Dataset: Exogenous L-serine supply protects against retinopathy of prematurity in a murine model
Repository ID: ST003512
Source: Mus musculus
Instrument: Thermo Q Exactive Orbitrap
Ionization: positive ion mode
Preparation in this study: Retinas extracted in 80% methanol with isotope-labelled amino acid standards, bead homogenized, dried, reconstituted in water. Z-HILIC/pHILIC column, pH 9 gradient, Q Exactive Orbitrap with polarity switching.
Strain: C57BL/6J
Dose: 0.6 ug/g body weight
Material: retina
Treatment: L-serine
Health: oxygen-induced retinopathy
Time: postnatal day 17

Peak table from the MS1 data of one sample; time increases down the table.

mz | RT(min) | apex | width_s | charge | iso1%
267.868 | 22.05 | 5.7e4 | 19 | - | -
450.803 | 22.05 | 5.0e4 | 24 | - | -
164.897 | 22.05 | 4.2e4 | 32 | - | -
243.157 | 22.05 | 3.6e4 | 23 | - | -
406.774 | 22.05 | 2.9e4 | 33 | - | -
602.793 | 22.05 | 2.5e4 | 13 | - | -
268.869 | 22.05 | 2.5e4 | 18 | - | -
250.962 | 22.05 | 2.3e4 | 17 | - | -
128.979 | 22.08 | 2.3e5 | 9 | - | -
496.764 | 22.08 | 3.0e4 | 15 | - | -
202.921 | 22.08 | 3.0e4 | 16 | - | -
244.883 | 22.08 | 2.8e4 | 17 | - | -
226.910 | 22.08 | 2.5e4 | 14 | - | -
229.049 | 22.10 | 8.7e4 | 20 | - | -
584.757 | 22.10 | 5.5e4 | 13 | - | -
414.819 | 22.10 | 5.4e4 | 14 | - | -
430.793 | 22.10 | 3.9e4 | 21 | - | -
486.864 | 22.10 | 3.4e4 | 8 | - | -
596.785 | 22.10 | 2.8e4 | 18 | - | -
534.785 | 22.10 | 2.7e4 | 18 | - | -
690.721 | 22.10 | 2.5e4 | 11 | - | -
640.749 | 22.10 | 2.1e4 | 13 | - | -
318.899 | 22.13 | 2.3e5 | 11 | - | -
462.819 | 22.13 | 2.2e5 | 11 | - | -
296.917 | 22.13 | 1.6e5 | 13 | - | -
330.875 | 22.13 | 1.6e5 | 13 | - | -
518.785 | 22.13 | 1.1e5 | 13 | - | -
502.811 | 22.13 | 1.1e5 | 10 | - | -
402.881 | 22.13 | 1.1e5 | 10 | - | -
446.845 | 22.13 | 1.0e5 | 10 | - | -
314.902 | 22.13 | 9.7e4 | 11 | - | -
440.837 | 22.13 | 9.4e4 | 11 | - | -
328.865 | 22.13 | 8.9e4 | 21 | - | -
502.837 | 22.13 | 6.6e4 | 10 | - | -
568.783 | 22.13 | 6.0e4 | 8 | - | -
268.901 | 22.13 | 5.2e4 | 14 | - | -
424.863 | 22.13 | 5.1e4 | 10 | - | -
486.837 | 22.13 | 4.9e4 | 10 | - | -
542.856 | 22.13 | 4.9e4 | 11 | - | -
380.899 | 22.13 | 4.6e4 | 11 | - | -
558.829 | 22.13 | 3.6e4 | 17 | - | -
564.838 | 22.13 | 3.6e4 | 10 | - | -
524.819 | 22.13 | 3.5e4 | 10 | - | -
464.882 | 22.13 | 3.4e4 | 8 | - | -
252.927 | 22.13 | 3.4e4 | 11 | - | -
624.749 | 22.13 | 3.3e4 | 10 | - | -
540.793 | 22.13 | 3.1e4 | 13 | - | -
354.894 | 22.13 | 3.0e4 | 8 | - | -
608.775 | 22.13 | 2.9e4 | 11 | - | -
452.813 | 22.13 | 2.9e4 | 13 | - | -
552.810 | 22.13 | 2.7e4 | 7 | - | -
586.819 | 22.13 | 2.7e4 | 8 | - | -
664.793 | 22.13 | 2.6e4 | 11 | - | -
562.776 | 22.13 | 2.6e4 | 13 | - | -
706.694 | 22.13 | 2.5e4 | 17 | - | -
556.767 | 22.13 | 2.2e4 | 16 | - | -
686.775 | 22.13 | 2.1e4 | 10 | - | -
546.801 | 22.13 | 2.1e4 | 10 | - | -
420.866 | 22.13 | 2.1e4 | 11 | - | -
520.784 | 22.13 | 2.1e4 | 12 | - | -
350.847 | 22.15 | 2.4e5 | 18 | - | -
478.793 | 22.15 | 2.0e5 | 14 | 1 | 9
418.855 | 22.15 | 1.8e5 | 11 | - | -
312.891 | 22.15 | 1.6e5 | 15 | - | -
494.767 | 22.15 | 1.3e5 | 19 | - | -
434.829 | 22.15 | 1.1e5 | 14 | - | -
103.956 | 22.15 | 9.0e4 | 15 | - | -
346.849 | 22.15 | 8.0e4 | 17 | - | -
456.811 | 22.15 | 7.3e4 | 14 | - | -
390.800 | 22.15 | 6.8e4 | 22 | - | -
518.811 | 22.15 | 6.4e4 | 13 | - | -
496.829 | 22.15 | 6.3e4 | 14 | - | -
534.759 | 22.15 | 6.2e4 | 18 | - | -
480.855 | 22.15 | 5.6e4 | 11 | - | -
600.731 | 22.15 | 5.0e4 | 15 | - | -
436.840 | 22.15 | 4.4e4 | 11 | - | -
472.785 | 22.15 | 4.3e4 | 21 | - | -
359.239 | 22.15 | 4.2e4 | 16 | - | -
228.909 | 22.15 | 4.1e4 | 14 | - | -
580.811 | 22.15 | 3.5e4 | 13 | - | -
352.845 | 22.15 | 3.4e4 | 19 | - | -
78.969 | 22.15 | 3.0e4 | 5 | - | -
512.803 | 22.15 | 2.9e4 | 19 | - | -
88.459 | 22.15 | 2.6e4 | 16 | - | -
78.358 | 22.15 | 2.6e4 | 16 | - | -
648.820 | 22.15 | 2.4e4 | 11 | - | -
84.685 | 22.15 | 2.3e4 | 7 | - | -
646.756 | 22.15 | 2.2e4 | 8 | - | -
428.795 | 22.17 | 2.0e5 | 19 | - | -
366.821 | 22.17 | 1.0e5 | 25 | - | -
324.829 | 22.17 | 1.0e5 | 25 | - | -
240.885 | 22.17 | 9.2e4 | 21 | - | -
412.847 | 22.17 | 6.0e4 | 17 | - | -
105.954 | 22.17 | 4.6e4 | 74 | - | -
574.804 | 22.17 | 2.8e4 | 21 | - | -
550.733 | 22.17 | 2.7e4 | 26 | - | -
202.891 | 22.19 | 1.4e5 | 26 | - | -
162.928 | 22.19 | 2.4e4 | 26 | - | -
640.724 | 22.19 | 2.2e4 | 17 | - | -
80.954 | 22.21 | 1.8e5 | 32 | - | -
